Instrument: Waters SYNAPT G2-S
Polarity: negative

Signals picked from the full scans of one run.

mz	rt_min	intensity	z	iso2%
387.207	11.63	8.7e2	-	-
489.254	11.63	6.2e2	1	-
566.254	11.63	5.4e2	-	-
485.310	11.63	4.6e2	-	-
590.342	11.63	4.3e2	-	-
534.316	11.63	4.2e2	-	-
455.188	11.65	3.9e3	-	-
423.250	11.65	3.9e3	-	-
341.142	11.65	2.0e3	-	-
311.274	11.66	2.6e3	-	-
946.540	11.66	6.2e2	1	-
327.290	11.66	4.9e2	-	-
457.315	11.68	1.7e3	1	-
381.337	11.68	7.4e2	-	-
351.253	11.70	4.1e3	1	-
369.243	11.70	3.9e3	-	-
634.370	11.70	1.4e3	1	-
585.359	11.70	1.1e3	-	-
690.430	11.70	6.4e2	-	-
457.284	11.70	5.4e2	-	-
367.157	11.71	2.5e3	-	-
335.220	11.74	1.2e3	-	-
822.473	11.74	6.4e2	-	-
359.153	11.76	3.9e3	-	-
540.271	11.76	6.9e2	-	-
307.223	11.76	5.1e2	-	-
541.270	11.76	4.2e2	-	-
515.351	11.78	2.9e3	-	-
553.324	11.78	1.6e3	-	-
325.273	11.78	8.2e2	-	-
662.437	11.79	1.7e3	1	-
502.225	11.81	6.8e2	-	-
293.248	11.83	1.8e3	1	-
340.285	11.85	3.8e3	1	-
579.341	11.85	3.2e3	1	-
373.236	11.85	2.3e3	-	-
405.172	11.85	2.1e3	-	-
604.361	11.85	1.8e3	-	-
594.249	11.85	7.8e2	-	-
431.189	11.86	4.2e3	1	-
455.315	11.86	3.4e3	-	-
399.251	11.86	2.8e3	-	-
428.317	11.88	2.6e3	1	-
535.399	11.88	2.2e3	1	7
635.322	11.88	5.0e2	-	-
256.846	11.88	4.6e2	-	-
496.329	11.88	4.0e2	-	-
165.979	11.93	1.8e3	-	-
381.228	11.94	1.1e3	-	-
75.008	11.94	6.5e2	-	-
670.391	11.94	6.2e2	-	-
562.311	11.94	5.6e2	-	-
283.264	11.96	2.3e3	-	-
439.284	11.96	1.9e3	1	-
253.253	11.96	1.6e3	-	-
678.431	11.96	1.5e3	1	-
319.264	11.96	1.4e3	-	-
367.246	11.96	9.1e2	-	-
526.292	11.96	7.2e2	-	-
159.939	11.96	7.2e2	-	-
476.278	11.96	6.9e2	-	-
239.913	11.96	6.5e2	-	-
671.394	11.96	4.9e2	-	-
694.427	11.96	4.8e2	-	-
277.145	11.96	4.3e2	-	-
315.182	11.96	4.3e2	-	-
217.854	11.98	4.1e3	-	-
353.163	11.98	3.4e3	-	-
341.269	11.98	2.7e3	-	-
238.913	11.98	2.2e3	-	-
195.906	11.98	2.1e3	-	-
214.859	11.98	2.0e3	-	-
421.226	11.98	1.9e3	1	12
307.195	11.98	1.8e3	1	-
524.277	11.98	1.7e3	1	-
218.853	11.98	1.7e3	-	-
339.253	11.98	1.6e3	-	-
500.277	11.98	1.6e3	-	-
528.272	11.98	1.5e3	-	-
176.896	11.98	1.5e3	-	-
316.890	11.98	1.3e3	-	-
200.851	11.98	1.3e3	-	-
437.266	11.98	1.3e3	-	-
223.028	11.98	1.3e3	-	-
277.122	11.98	1.2e3	-	-
196.904	11.98	1.1e3	-	-
381.337	11.98	1.1e3	1	-
337.205	11.98	1.1e3	-	-
325.184	11.98	1.1e3	-	-
552.271	11.98	1.0e3	1	-
321.210	11.98	9.7e2	-	-
292.203	11.98	9.4e2	-	-
353.270	11.98	8.2e2	-	-
295.158	11.98	7.8e2	-	-
353.199	11.98	7.0e2	-	-
237.915	11.98	6.6e2	-	-
311.169	11.98	6.5e2	-	-
395.246	11.98	6.1e2	-	-
329.249	11.98	5.6e2	-	-
554.286	11.98	5.5e2	-	-
135.896	11.98	5.0e2	-	-
367.213	11.98	4.9e2	-	-
331.232	11.98	4.8e2	-	-
143.924	11.98	4.7e2	-	-
527.292	11.98	4.7e2	-	-
409.256	11.98	4.5e2	-	-
192.912	11.98	4.5e2	-	-
159.892	11.98	4.2e2	-	-
242.177	11.98	4.1e2	-	-
160.936	11.99	3.4e3	1	-
327.232	11.99	2.4e3	1	-
309.174	11.99	1.1e3	-	-
351.220	11.99	1.0e3	-	-
873.701	11.99	9.5e2	-	-
919.705	11.99	8.4e2	1	65
205.160	11.99	6.7e2	-	-
263.132	11.99	5.6e2	-	-
373.202	11.99	5.4e2	-	-
481.303	11.99	5.2e2	-	-
453.285	11.99	4.1e2	-	-
457.286	12.01	1.9e3	1	-
437.304	12.01	1.7e3	1	-
561.379	12.01	1.1e3	1	-
355.321	12.01	1.1e3	-	-
646.410	12.01	8.3e2	1	-
100.926	12.01	6.6e2	-	-
282.029	12.01	4.2e2	-	-
293.179	12.03	4.0e3	1	8
379.178	12.03	2.5e3	-	-
499.362	12.03	1.8e3	1	-
277.184	12.03	1.5e3	1	-
118.927	12.03	1.1e3	-	-
297.242	12.03	1.0e3	1	-
325.275	12.03	1.0e3	-	-
151.026	12.03	5.5e2	-	-
529.275	12.03	4.6e2	-	-
353.216	12.03	4.3e2	-	-
186.113	12.03	4.3e2	-	-
590.345	12.03	4.3e2	-	-
526.284	12.03	4.0e2	-	-
585.485	12.05	3.6e3	1	12
266.151	12.05	1.0e3	-	-
369.263	12.05	1.0e3	-	-
177.903	12.05	8.6e2	-	-
653.473	12.05	7.5e2	-	-
235.100	12.05	6.2e2	-	-
417.222	12.05	6.1e2	-	-
874.700	12.05	5.9e2	-	-
501.279	12.05	5.5e2	-	-
505.332	12.05	5.5e2	-	-
323.189	12.05	4.5e2	-	-
154.947	12.05	4.2e2	-	-
411.348	12.06	6.3e2	-	-
481.312	12.06	4.2e2	-	-
425.305	12.08	1.2e3	-	-
367.357	12.08	4.3e2	-	-
375.251	12.13	2.7e3	1	-
896.525	12.13	5.0e2	-	-
599.320	12.13	4.2e2	-	-
327.253	12.14	2.9e3	-	-
605.368	12.14	6.8e2	-	-
395.242	12.14	5.2e2	-	-
768.537	12.14	4.6e2	-	-
427.176	12.14	4.2e2	-	-
732.560	12.16	9.1e2	1	23
778.566	12.16	5.5e2	1	-
297.279	12.18	6.8e2	-	-
405.299	12.19	5.0e2	-	-
353.270	12.21	2.5e3	1	-
269.248	12.23	4.6e3	-	-
325.310	12.23	4.6e2	-	-
433.331	12.25	2.0e3	-	-
772.471	12.25	9.3e2	1	-
176.895	12.25	7.1e2	-	-
577.371	12.25	5.7e2	-	-
167.975	12.25	4.3e2	-	-
299.259	12.26	2.0e3	-	-
195.906	12.26	7.8e2	-	-
433.203	12.26	6.6e2	-	-
196.025	12.26	4.8e2	-	-
196.905	12.26	4.4e2	-	-
397.238	12.29	4.3e2	-	-
325.273	12.31	1.8e3	-	-
491.265	12.33	9.1e2	-	-
187.099	12.33	4.7e2	-	-
333.279	12.34	3.7e3	1	-
337.236	12.34	2.1e3	-	-
457.286	12.34	1.1e3	1	-
601.408	12.34	7.2e2	-	-
205.159	12.34	5.9e2	-	-
415.320	12.34	5.1e2	-	-
382.331	12.36	7.5e2	-	-
395.188	12.39	1.2e3	-	-
363.251	12.39	9.2e2	-	-
359.295	12.41	3.6e3	-	-
922.538	12.41	6.3e2	1	26
430.332	12.51	6.8e2	-	-
579.358	12.53	2.6e3	1	17
277.122	12.53	2.3e3	-	-
543.381	12.53	1.7e3	-	-
